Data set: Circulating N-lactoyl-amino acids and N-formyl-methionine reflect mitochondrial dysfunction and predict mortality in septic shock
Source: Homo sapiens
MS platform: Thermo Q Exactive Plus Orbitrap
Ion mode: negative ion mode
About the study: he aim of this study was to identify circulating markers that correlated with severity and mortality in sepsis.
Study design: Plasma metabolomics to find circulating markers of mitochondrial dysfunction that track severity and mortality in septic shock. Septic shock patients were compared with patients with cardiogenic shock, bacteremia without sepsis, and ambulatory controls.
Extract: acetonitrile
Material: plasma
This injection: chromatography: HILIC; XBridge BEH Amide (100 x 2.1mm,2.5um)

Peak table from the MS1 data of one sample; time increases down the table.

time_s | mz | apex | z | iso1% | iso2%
127 | 286.740 | 2.8e4 | - | - | -
128 | 115.004 | 5.8e5 | 1 | 4 | -
128 | 337.004 | 5.0e5 | 1 | 11 | 99
128 | 127.040 | 2.6e5 | - | - | -
128 | 198.799 | 2.0e5 | - | - | -
128 | 95.025 | 1.6e5 | - | - | -
128 | 177.870 | 1.2e5 | - | - | -
128 | 393.024 | 1.1e5 | - | - | -
128 | 205.901 | 1.1e5 | - | - | -
128 | 298.685 | 9.6e4 | - | - | -
128 | 507.979 | 9.4e4 | - | - | -
128 | 222.765 | 9.4e4 | - | - | -
128 | 226.956 | 8.7e4 | - | - | -
128 | 358.874 | 8.3e4 | - | - | -
128 | 286.731 | 7.3e4 | - | - | -
128 | 203.903 | 6.2e4 | - | - | -
128 | 575.255 | 6.1e4 | - | - | -
128 | 473.209 | 6.1e4 | - | - | -
128 | 179.867 | 5.9e4 | - | - | -
128 | 471.211 | 5.3e4 | - | - | -
128 | 248.768 | 4.1e4 | - | - | -
128 | 300.683 | 3.9e4 | - | - | -
128 | 354.878 | 3.6e4 | - | - | -
129 | 160.843 | 4.7e5 | - | - | -
129 | 189.004 | 4.1e5 | - | - | -
129 | 218.896 | 3.1e5 | - | - | -
129 | 158.845 | 2.4e5 | - | - | -
129 | 114.986 | 1.4e5 | - | - | -
129 | 179.844 | 1.2e5 | - | - | -
129 | 268.930 | 1.1e5 | - | - | -
129 | 196.801 | 1.0e5 | - | - | -
129 | 270.928 | 9.9e4 | - | - | -
129 | 356.876 | 9.5e4 | - | - | -
129 | 228.954 | 8.1e4 | - | - | -
129 | 678.158 | 5.8e4 | - | - | -
129 | 207.899 | 5.6e4 | - | - | -
129 | 417.052 | 5.0e4 | - | - | -
129 | 360.872 | 3.0e4 | - | - | -
129 | 171.848 | 2.8e4 | - | - | -
129 | 186.122 | 2.8e4 | - | - | -
130 | 72.993 | 6.0e5 | - | - | -
130 | 162.841 | 2.4e5 | - | - | -
130 | 220.894 | 1.6e5 | - | - | -
130 | 216.898 | 1.6e5 | - | - | -
130 | 391.026 | 1.1e5 | - | - | -
130 | 200.797 | 1.1e5 | - | - | -
130 | 78.921 | 9.1e4 | - | - | -
130 | 243.765 | 7.8e4 | - | - | -
130 | 389.669 | 7.8e4 | - | - | -
130 | 175.872 | 6.9e4 | - | - | -
130 | 292.691 | 5.8e4 | - | - | -
130 | 861.550 | 5.3e4 | 1 | 61 | -
130 | 176.905 | 5.0e4 | - | - | -
130 | 349.048 | 4.7e4 | - | - | -
130 | 78.916 | 4.4e4 | - | - | -
130 | 181.928 | 3.3e4 | - | - | -
130 | 347.050 | 3.3e4 | - | - | -
130 | 598.251 | 3.2e4 | - | - | -
130 | 602.285 | 3.1e4 | - | - | -
130 | 833.520 | 3.1e4 | - | - | -
130 | 222.818 | 3.0e4 | - | - | -
130 | 393.665 | 2.9e4 | - | - | -
132 | 121.030 | 7.8e5 | 1 | 9 | -
132 | 100.004 | 3.9e5 | - | - | -
132 | 426.055 | 3.7e5 | - | - | -
132 | 574.252 | 2.2e5 | - | - | -
132 | 576.250 | 2.1e5 | 1 | 26 | -
132 | 529.181 | 1.8e5 | 1 | 27 | 92
132 | 78.917 | 1.1e5 | - | - | -
132 | 526.217 | 1.1e5 | 1 | 33 | 92
132 | 257.078 | 9.1e4 | - | - | -
132 | 287.612 | 8.5e4 | - | - | -
132 | 284.733 | 7.9e4 | - | - | -
132 | 162.920 | 5.1e4 | - | - | -
132 | 565.363 | 4.8e4 | - | - | -
132 | 245.764 | 4.7e4 | - | - | -
132 | 415.055 | 4.5e4 | - | - | -
132 | 347.717 | 4.5e4 | - | - | -
132 | 264.921 | 4.3e4 | - | - | -
132 | 266.918 | 3.9e4 | - | - | -
132 | 626.347 | 3.6e4 | - | - | -
132 | 176.002 | 3.4e4 | - | - | -
132 | 78.922 | 3.2e4 | - | - | -
132 | 179.930 | 2.9e4 | - | - | -
132 | 152.043 | 2.9e4 | - | - | -
133 | 211.073 | 2.3e5 | - | - | -
133 | 117.019 | 2.1e5 | - | - | -
133 | 211.047 | 1.5e5 | - | - | -
133 | 161.009 | 1.3e5 | - | - | -
133 | 230.977 | 1.1e5 | - | - | -
133 | 392.995 | 1.1e5 | - | - | -
133 | 390.997 | 1.0e5 | - | - | -
133 | 118.911 | 8.6e4 | - | - | -
133 | 178.847 | 5.0e4 | - | - | -
133 | 244.968 | 4.1e4 | - | - | -
133 | 377.270 | 3.6e4 | - | - | -
133 | 214.018 | 3.4e4 | - | - | -
133 | 604.281 | 3.3e4 | - | - | -
134 | 151.051 | 4.6e5 | 1 | 9 | -
134 | 91.030 | 2.3e5 | - | - | -
134 | 388.982 | 2.2e5 | 1 | 16 | -
134 | 80.915 | 1.3e5 | - | - | -
134 | 232.975 | 1.3e5 | - | - | -
134 | 91.056 | 4.1e4 | - | - | -
134 | 147.066 | 3.8e4 | - | - | -
134 | 80.893 | 3.4e4 | - | - | -
134 | 199.134 | 3.3e4 | - | - | -
134 | 178.984 | 3.2e4 | - | - | -
134 | 240.034 | 3.2e4 | - | - | -
134 | 78.895 | 3.0e4 | - | - | -
135 | 105.038 | 8.2e4 | - | - | -
135 | 120.909 | 7.9e4 | - | - | -
135 | 113.061 | 5.7e4 | - | - | -
135 | 250.739 | 3.9e4 | - | - | -
135 | 391.986 | 3.6e4 | - | - | -
135 | 115.015 | 3.5e4 | - | - | -
135 | 349.989 | 3.1e4 | - | - | -
137 | 163.897 | 1.3e5 | - | - | -
137 | 165.894 | 1.3e5 | - | - | -
137 | 113.036 | 1.2e5 | - | - | -
137 | 316.019 | 1.1e5 | - | - | -
137 | 318.017 | 1.0e5 | - | - | -
137 | 124.040 | 9.8e4 | - | - | -
137 | 111.045 | 9.2e4 | - | - | -
137 | 136.877 | 8.9e4 | - | - | -
137 | 138.875 | 8.1e4 | - | - | -
137 | 246.966 | 4.2e4 | - | - | -
137 | 140.873 | 3.3e4 | - | - | -
137 | 568.362 | 3.2e4 | - | - | -
138 | 319.005 | 4.4e5 | 1 | 10 | 104
138 | 134.895 | 2.2e5 | - | - | -
138 | 135.045 | 8.0e4 | - | - | -
138 | 139.051 | 6.9e4 | - | - | -
138 | 279.035 | 6.4e4 | - | - | -
138 | 281.033 | 6.1e4 | - | - | -
138 | 428.050 | 3.7e4 | - | - | -
138 | 120.057 | 3.6e4 | - | - | -
138 | 552.331 | 3.5e4 | - | - | -
138 | 510.253 | 2.9e4 | - | - | -
139 | 537.331 | 3.2e5 | 1 | 29 | -
139 | 106.044 | 9.5e4 | - | - | -
139 | 140.986 | 7.1e4 | - | - | -
139 | 479.298 | 2.9e4 | - | - | -
140 | 555.350 | 5.3e5 | - | - | -
140 | 174.044 | 2.1e5 | 1 | 9 | -
140 | 125.047 | 7.0e4 | - | - | -
140 | 530.302 | 6.7e4 | 1 | 40 | 35
140 | 276.994 | 6.1e4 | - | - | -
140 | 540.331 | 5.2e4 | - | - | -
140 | 197.081 | 3.3e4 | - | - | -
142 | 239.079 | 3.4e5 | 1 | 9 | -
142 | 556.326 | 2.3e5 | 1 | 30 | -
142 | 181.051 | 2.2e5 | - | - | -
142 | 199.109 | 2.1e5 | 1 | 14 | -
142 | 524.278 | 1.6e5 | 1 | 31 | -
142 | 167.083 | 1.4e5 | - | - | -
142 | 173.045 | 8.8e4 | - | - | -
142 | 223.134 | 7.4e4 | - | - | -
142 | 175.051 | 5.9e4 | - | - | -
142 | 198.114 | 5.7e4 | - | - | -
142 | 259.130 | 5.5e4 | - | - | -
142 | 310.059 | 5.1e4 | - | - | -
142 | 278.993 | 5.1e4 | - | - | -
142 | 241.108 | 4.7e4 | - | - | -
142 | 501.282 | 4.1e4 | - | - | -
142 | 409.236 | 3.2e4 | - | - | -
142 | 448.037 | 3.1e4 | - | - | -
142 | 596.357 | 2.9e4 | - | - | -
143 | 180.013 | 4.5e5 | 1 | 7 | -
143 | 275.056 | 4.2e5 | 1 | 10 | 35
143 | 480.310 | 1.3e5 | 1 | 28 | -
143 | 302.074 | 7.0e4 | - | - | -
143 | 183.027 | 6.6e4 | - | - | -
143 | 235.086 | 5.8e4 | - | - | -
144 | 174.056 | 8.1e5 | 1 | 10 | -
144 | 130.066 | 5.2e5 | - | - | -
144 | 160.040 | 9.9e4 | - | - | -
144 | 265.065 | 8.1e4 | - | - | -
144 | 226.049 | 5.3e4 | - | - | -
144 | 173.036 | 4.5e4 | - | - | -
144 | 205.009 | 3.4e4 | - | - | -
145 | 500.279 | 1.5e5 | - | - | -
145 | 260.064 | 8.6e4 | - | - | -
145 | 110.036 | 7.4e4 | - | - | -
145 | 146.966 | 6.5e4 | - | - | -
145 | 289.106 | 6.2e4 | - | - | -
145 | 116.972 | 5.3e4 | - | - | -
145 | 119.947 | 4.4e4 | - | - | -
145 | 94.925 | 3.3e4 | - | - | -
145 | 181.020 | 3.2e4 | - | - | -
145 | 104.026 | 3.0e4 | - | - | -
145 | 143.021 | 2.9e4 | - | - | -
147 | 250.020 | 7.2e4 | - | - | -
147 | 74.962 | 3.3e4 | - | - | -
147 | 371.105 | 3.2e4 | - | - | -
147 | 398.104 | 2.9e4 | - | - | -
148 | 309.055 | 3.8e5 | - | - | -
148 | 478.294 | 9.7e4 | - | - | -
148 | 223.001 | 5.6e4 | - | - | -
148 | 165.033 | 4.8e4 | - | - | -
